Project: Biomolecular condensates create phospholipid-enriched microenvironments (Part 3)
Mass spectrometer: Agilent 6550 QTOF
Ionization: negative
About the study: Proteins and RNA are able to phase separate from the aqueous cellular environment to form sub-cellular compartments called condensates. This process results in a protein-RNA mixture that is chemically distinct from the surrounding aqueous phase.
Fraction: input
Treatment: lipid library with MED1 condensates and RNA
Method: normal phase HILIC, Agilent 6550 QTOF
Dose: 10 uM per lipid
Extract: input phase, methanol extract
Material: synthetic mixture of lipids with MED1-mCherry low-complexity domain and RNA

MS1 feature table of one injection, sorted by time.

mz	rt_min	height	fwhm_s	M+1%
324.023	9.73	2.1e4	11	-
244.989	9.73	1.9e4	15	-
156.003	9.73	1.9e4	16	-
410.999	9.73	1.8e4	11	-
467.020	9.73	1.8e4	9	-
443.007	9.73	1.7e4	10	-
650.097	9.73	1.7e4	8	-
173.958	9.73	1.6e4	13	-
449.016	9.73	1.6e4	9	-
157.000	9.73	1.5e4	11	-
270.989	9.73	1.5e4	11	-
408.999	9.73	1.5e4	9	-
355.002	9.73	1.3e4	9	-
185.155	9.73	1.2e4	7	-
344.998	9.74	3.0e4	18	-
195.906	9.74	2.8e4	16	-
170.082	9.74	2.7e4	15	-
252.015	9.74	2.5e4	17	-
294.091	9.74	2.3e4	10	-
294.890	9.74	2.2e4	12	-
342.006	9.74	1.9e4	10	-
267.014	9.74	1.9e4	16	-
311.901	9.74	1.8e4	10	-
473.024	9.74	1.8e4	8	-
118.994	9.74	1.7e4	15	-
171.139	9.74	1.7e4	15	-
312.900	9.74	1.7e4	8	-
218.080	9.74	1.6e4	14	-
316.039	9.74	1.6e4	8	-
447.025	9.74	1.6e4	7	-
326.997	9.74	1.6e4	9	-
199.170	9.74	1.4e4	9	-
234.006	9.74	1.4e4	8	-
251.129	9.74	1.3e4	11	-
336.042	9.74	1.3e4	7	-
428.990	9.74	1.3e4	7	-
373.007	9.74	1.3e4	8	-
441.003	9.74	1.2e4	8	-
174.041	9.76	2.2e4	14	-
185.057	9.76	1.8e4	11	-
